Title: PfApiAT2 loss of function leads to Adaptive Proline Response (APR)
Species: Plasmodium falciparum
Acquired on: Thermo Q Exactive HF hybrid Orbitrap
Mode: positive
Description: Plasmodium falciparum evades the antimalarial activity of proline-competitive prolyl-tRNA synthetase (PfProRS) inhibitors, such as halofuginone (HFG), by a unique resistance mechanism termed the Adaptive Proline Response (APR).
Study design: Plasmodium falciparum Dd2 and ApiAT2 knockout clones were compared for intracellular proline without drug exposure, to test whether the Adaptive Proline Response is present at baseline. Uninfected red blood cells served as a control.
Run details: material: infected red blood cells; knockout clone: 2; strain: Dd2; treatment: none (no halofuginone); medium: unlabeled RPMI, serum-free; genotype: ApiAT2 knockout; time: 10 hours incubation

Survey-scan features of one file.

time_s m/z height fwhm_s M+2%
419 344.298 2.7e5 4 -
419 159.030 4.0e5 34 -
420 365.277 5.1e5 4 -
420 203.223 3.0e6 8 -
420 292.132 2.2e6 4 4
420 284.331 1.8e6 27 2
420 343.295 1.3e6 4 -
420 226.951 4.8e5 9 -
420 188.228 3.4e5 13 -
420 90.977 3.1e5 17 -
421 102.128 1.3e6 2 -
421 118.065 8.0e5 3 -
421 186.213 2.9e5 5 -
421 163.133 1.4e6 9 -
421 132.102 7.2e5 1 -
421 214.085 6.1e5 3 -
421 118.086 3.7e5 10 -
422 86.096 6.7e5 2 -
422 141.958 4.7e5 3 -
422 182.985 4.5e5 5 -
422 239.106 2.8e5 2 -
422 90.406 3.0e5 2 -
423 246.090 5.2e5 4 -
423 86.096 1.4e6 1 -
423 102.128 9.5e5 4 -
423 72.081 4.9e5 3 -
423 90.519 6.6e5 2 -
423 90.091 4.5e5 7 -
424 90.408 1.4e6 3 -
424 90.407 7.0e5 3 -
424 398.340 4.2e5 6 -
424 150.128 3.5e5 5 -
424 90.296 3.0e5 2 -
424 90.520 8.0e5 2 -
425 678.469 2.5e6 5 8
425 184.073 1.7e6 5 -
425 90.408 1.6e6 2 -
425 90.184 8.3e5 3 -
425 90.296 3.8e5 2 -
425 90.183 3.6e5 3 -
425 87.100 3.1e5 1 -
425 799.667 1.5e6 4 -
425 694.464 5.7e5 3 13
425 90.518 3.2e5 3 -
426 700.451 5.4e5 5 -
427 676.453 1.3e6 5 -
427 797.652 4.1e5 3 -
427 527.250 3.8e5 9 -
427 176.066 1.7e6 4 -
427 165.113 1.4e6 3 -
427 698.435 3.7e5 4 -
427 147.076 1.5e6 5 -
427 104.107 8.6e5 3 -
428 783.636 9.3e5 4 -
428 102.128 9.0e5 2 -
428 72.081 5.1e5 3 -
428 165.113 2.2e6 1 -
428 192.159 5.7e5 5 -
429 118.065 6.9e5 10 -
429 759.635 6.6e5 5 14
429 214.081 4.3e5 23 -
429 102.128 1.1e6 1 -
429 101.071 5.2e5 6 -
429 118.086 2.9e5 10 -
429 165.113 2.8e6 1 -
429 75.100 1.3e6 1 -
430 757.620 1.5e6 4 -
430 72.081 5.7e5 1 -
430 664.454 5.5e5 6 -
430 203.223 2.4e6 9 -
430 102.128 1.1e6 2 -
430 779.602 2.6e5 4 -
430 733.617 6.4e5 7 -
430 186.214 3.1e5 10 -
431 102.128 1.0e6 1 -
432 150.058 1.4e6 3 5
432 133.032 4.9e5 4 -
432 672.420 1.2e6 5 9
432 163.133 1.5e6 7 -
432 666.433 1.4e6 3 9
432 147.168 6.3e5 8 -
432 72.081 5.0e5 7 -
432 118.123 3.7e5 10 -
432 247.166 3.7e5 10 -
432 136.042 3.3e5 4 -
434 163.133 1.5e6 9 -
434 753.586 6.8e5 4 -
435 102.128 9.2e5 2 -
435 728.575 3.9e5 4 -
435 754.589 2.8e5 4 -
435 302.196 2.8e5 4 -
435 706.589 1.9e6 7 5
435 751.570 6.5e5 4 -
435 278.116 3.4e5 3 -
435 214.081 3.3e5 5 -
435 78.172 4.5e5 1 -
436 118.065 6.9e5 7 -
436 739.571 3.7e5 5 -
436 717.589 1.7e6 4 -
436 122.081 5.7e5 7 -
436 78.285 5.3e5 2 -
436 137.046 4.7e5 1 -
436 102.128 8.2e5 5 -
436 715.573 3.4e5 3 -
437 146.165 3.3e6 2 -
437 80.616 3.7e5 1 -
437 636.422 7.3e5 4 -
437 107.070 2.8e5 35 -
437 78.173 2.9e6 2 -
437 78.173 1.2e6 3 -
437 343.787 4.7e5 4 -
437 741.529 3.2e5 3 -
438 78.285 1.3e6 2 -
438 80.616 6.5e5 2 -
438 78.284 5.9e5 2 -
438 80.615 2.7e5 1 -
438 726.057 7.4e5 3 -
438 80.948 3.4e5 3 -
438 78.174 3.0e6 2 -
438 184.073 3.0e6 4 -
438 343.285 9.2e5 5 -
438 677.557 4.4e5 3 14
438 80.728 2.8e5 5 -
439 795.549 5.3e5 4 -
439 104.107 1.9e6 5 -
440 689.557 3.1e6 3 9
440 72.081 3.0e5 3 -
440 723.540 2.4e6 4 -
440 791.527 7.1e5 4 -
440 226.963 4.6e5 1 -
441 711.539 2.4e6 3 12
441 675.541 9.6e5 3 -
441 188.070 3.8e5 4 -
441 779.527 8.2e5 3 -
441 247.144 2.0e6 3 -
441 158.957 5.6e5 3 -
442 123.092 6.1e5 3 -
442 90.973 5.9e5 3 -
442 226.963 1.4e6 2 -
442 698.527 9.0e5 4 -
442 337.113 3.8e5 3 -
442 90.972 3.7e5 4 -
442 765.511 9.0e5 4 19
442 220.167 3.0e5 7 -
442 232.115 3.4e5 3 -
443 277.098 4.9e5 9 -
443 697.524 2.0e6 4 -
443 668.869 9.4e5 6 -
443 736.856 2.1e6 6 -
443 185.115 1.9e6 9 -
443 432.917 1.1e6 7 -
443 92.981 4.7e5 7 -
443 78.095 3.9e5 7 -
443 703.363 3.3e5 6 -
444 737.357 6.1e5 5 -
444 132.003 5.6e5 8 -
444 70.540 5.1e5 6 -
444 85.649 3.6e5 3 -
444 93.203 2.9e5 4 -
444 771.351 8.4e5 5 -
444 431.916 3.0e6 7 -
445 91.980 1.1e6 8 -
445 160.968 8.4e5 8 -
445 85.649 3.4e5 3 -
445 203.223 7.0e5 6 -
445 295.942 5.9e5 7 -
445 304.058 3.6e5 8 -
446 102.128 2.0e6 1 -
446 226.966 5.8e5 7 -
446 226.933 4.4e5 8 -
446 90.980 7.8e5 4 -
447 90.979 1.2e6 6 -
447 90.980 6.3e5 2 -
447 158.958 5.3e5 2 -
448 158.958 4.7e5 1 -
448 782.565 3.9e5 4 -
448 146.092 2.7e5 3 -
448 216.922 6.3e5 7 -
448 90.974 4.1e5 2 -
449 130.159 1.7e6 2 -
449 111.092 3.6e5 4 -
450 72.081 1.1e6 2 -
450 146.165 2.5e6 9 -
450 103.131 3.1e6 3 -
450 118.086 1.6e6 1 -
450 104.107 8.5e5 6 -
451 261.144 9.4e5 3 -
451 75.100 7.1e5 3 -
451 283.126 6.1e5 3 -
451 305.108 2.8e5 4 -
451 114.128 3.3e5 3 -
451 132.102 3.8e5 5 -
451 145.108 3.3e5 4 -
451 186.213 2.7e5 6 -
452 214.079 3.4e5 16 -
452 151.084 3.2e5 3 -
452 332.121 4.8e5 3 -
453 142.948 2.2e6 2 -
453 233.113 1.8e6 3 6
453 277.077 5.9e5 3 -
453 310.139 5.7e5 3 -
453 299.059 3.4e5 3 -
453 298.024 2.3e6 4 -
453 313.074 3.6e5 4 -
453 255.095 7.7e5 3 -
453 247.129 2.6e6 4 2
453 269.110 1.3e6 4 -
453 291.092 6.0e5 4 -
453 230.037 4.2e5 3 -
453 703.572 2.9e5 3 -
453 761.586 2.8e5 4 -
454 229.154 2.0e6 3 -
454 306.075 1.7e6 3 3
454 251.136 2.6e5 3 -
454 638.438 5.3e5 4 10
454 238.087 3.6e5 3 -
454 195.003 3.5e5 4 -
454 232.917 1.8e6 5 -
454 254.899 8.5e5 6 -
454 322.886 6.2e5 6 -
454 377.148 4.3e5 3 -
454 171.104 3.9e5 3 -
454 216.985 3.2e5 4 -
454 173.021 2.8e5 5 -
454 385.198 2.7e5 2 -
455 660.420 5.9e5 2 -
455 728.407 3.9e5 3 15
455 508.376 3.4e5 3 -
455 104.107 1.1e6 1 -
455 371.036 8.9e5 5 -
456 300.904 4.6e5 6 -
456 393.018 3.9e5 5 -
456 147.076 3.0e5 7 -
456 172.094 2.7e5 4 -
456 349.054 9.9e5 5 -
456 214.100 3.2e5 12 -
456 137.046 8.2e5 5 5
456 83.060 7.0e5 8 -
456 306.870 4.0e5 4 -
456 374.858 2.8e5 5 -
457 102.092 4.8e5 17 -
457 124.938 8.8e5 3 -
457 72.081 1.8e6 2 -
457 284.888 1.1e6 4 -
457 118.065 7.7e5 2 -
457 382.865 7.6e5 3 -
457 186.230 3.5e5 7 -
457 404.847 3.2e5 4 -
457 244.896 2.9e5 3 -
457 262.907 2.4e6 4 -
457 284.331 1.5e6 15 -
457 118.123 9.6e5 2 -
457 124.087 6.8e5 13 -
457 87.044 6.7e5 2 -
457 146.980 6.1e5 7 -
457 247.166 6.0e5 7 -
457 132.102 4.8e5 9 -
457 230.140 3.9e5 11 -
457 186.213 3.3e5 6 -
457 164.128 3.0e5 9 -
457 114.092 2.9e5 15 -
458 202.216 1.4e6 9 -
458 189.123 1.1e6 3 -
458 83.060 7.5e5 5 -
458 182.985 5.0e5 2 -
458 174.160 4.7e5 2 -
458 141.958 4.6e5 2 -
458 110.097 1.2e6 4 -
458 72.081 1.1e6 2 -
458 90.091 3.4e5 8 -
458 144.982 1.2e6 9 -
458 760.583 5.3e5 7 -
459 118.065 7.1e5 1 -
459 122.925 3.7e5 1 -
459 398.839 2.7e5 2 -
459 118.123 1.1e6 2 -
459 494.360 4.7e5 2 -
459 300.862 3.7e5 2 -
459 76.076 3.5e5 4 -
460 242.925 9.3e5 2 -
460 278.880 8.0e5 2 -
460 248.891 6.5e5 2 -
460 148.034 4.6e5 2 -
460 214.081 3.7e5 12 -
460 798.540 3.7e5 2 -
460 186.213 3.2e5 4 -
460 632.331 2.8e5 1 -
460 158.922 2.7e6 3 -
460 552.262 8.5e5 2 34
460 124.923 8.2e5 1 -
460 532.316 6.8e5 2 -
460 130.050 5.8e5 2 -
460 106.951 4.4e5 3 -
460 316.836 4.0e5 2 -
460 544.338 3.1e5 2 -
460 522.355 1.0e6 3 8
460 294.854 4.6e5 2 -
460 514.306 3.5e5 3 33
460 560.311 2.2e6 3 7
460 264.865 6.1e5 2 -
460 164.008 6.0e5 2 -
460 644.272 3.0e5 2 -
461 258.899 1.7e6 3 16
461 179.982 1.5e6 2 14
461 198.876 7.1e5 3 -
461 348.826 3.8e5 2 -
461 332.810 3.2e5 2 -
461 280.839 8.6e5 3 -
461 426.821 4.1e5 3 -
461 310.828 3.0e5 3 -
461 342.860 2.9e5 3 -
461 122.919 2.8e5 3 -
461 364.800 7.3e5 3 -
462 192.910 4.5e5 9 -
462 510.783 4.0e5 3 -
462 190.912 2.8e6 9 -
462 214.850 2.7e6 6 -
462 104.107 1.6e6 6 -
462 358.834 1.3e6 7 -
462 518.300 1.1e6 5 9
462 176.894 9.3e5 9 -
462 123.928 7.6e5 2 -
462 480.344 6.0e5 4 -
462 448.761 4.4e5 2 -
462 532.723 3.0e5 2 -
462 296.813 1.7e6 6 -
462 526.757 1.6e6 5 -
462 442.795 1.6e6 6 -
462 444.793 6.4e5 5 -
462 464.735 6.3e5 3 -
462 610.718 5.0e5 5 -
462 382.772 4.7e5 4 -
462 418.730 3.6e5 3 -
462 612.716 3.3e5 4 -
463 252.045 3.1e6 6 -
463 694.678 4.0e5 4 -
463 550.695 2.9e5 3 -
463 380.774 1.5e6 5 -
463 626.692 9.4e5 3 -
463 210.882 6.3e5 4 -
463 528.755 6.3e5 5 -
463 710.653 6.0e5 3 80
463 298.811 4.5e5 6 -
463 548.697 4.2e5 4 -
463 360.832 3.6e5 6 -
463 796.612 3.5e5 3 -
463 374.808 2.1e6 4 37
463 294.843 1.1e6 4 -
463 546.728 5.7e5 3 -
463 126.921 5.1e5 6 -
463 628.690 4.8e5 4 26
463 794.614 4.8e5 3 -
463 462.765 4.1e5 4 -
463 632.658 3.5e5 4 -
464 201.089 5.0e5 9 -
464 253.049 3.3e5 6 -
464 597.773 1.3e6 3 -
464 599.771 6.6e5 3 28
464 397.860 6.0e5 4 -
464 765.694 3.1e5 3 -
464 683.731 2.9e5 3 -
464 665.760 2.8e5 4 -
464 519.778 2.6e5 4 -
464 429.850 1.4e6 3 37
464 513.812 1.2e6 3 50
464 497.838 5.5e5 4 -
464 581.799 5.1e5 4 -
464 681.733 4.9e5 3 -
464 446.937 4.8e5 2 34
464 484.892 4.5e5 2 -
464 408.981 3.5e5 2 -
464 435.816 3.2e5 4 -
465 102.055 1.6e6 3 -
465 84.044 1.2e6 4 -
465 413.876 5.9e5 4 -
465 245.954 2.3e6 4 15
465 329.915 2.0e6 4 20
465 207.998 1.8e6 4 8
465 72.081 3.8e5 6 -
465 359.904 3.3e5 3 -
465 568.853 2.8e5 3 -
465 562.326 3.9e5 4 -
465 558.295 3.0e5 3 -
466 112.896 3.1e6 1 -
466 229.980 3.5e5 3 -
466 195.977 2.5e6 4 16
466 102.128 1.2e6 2 -
466 538.246 3.3e5 3 34
467 180.003 4.5e5 4 -
467 120.066 1.4e6 5 -
467 130.159 2.0e6 2 -
467 104.107 1.3e6 5 -
467 505.288 2.7e5 4 -
468 104.107 1.1e6 1 -
468 291.050 3.5e5 3 -
468 466.329 7.6e5 4 -
468 504.285 1.1e6 4 -
468 253.095 5.4e5 3 -
468 181.962 1.5e6 4 15
468 72.081 4.2e5 2 -
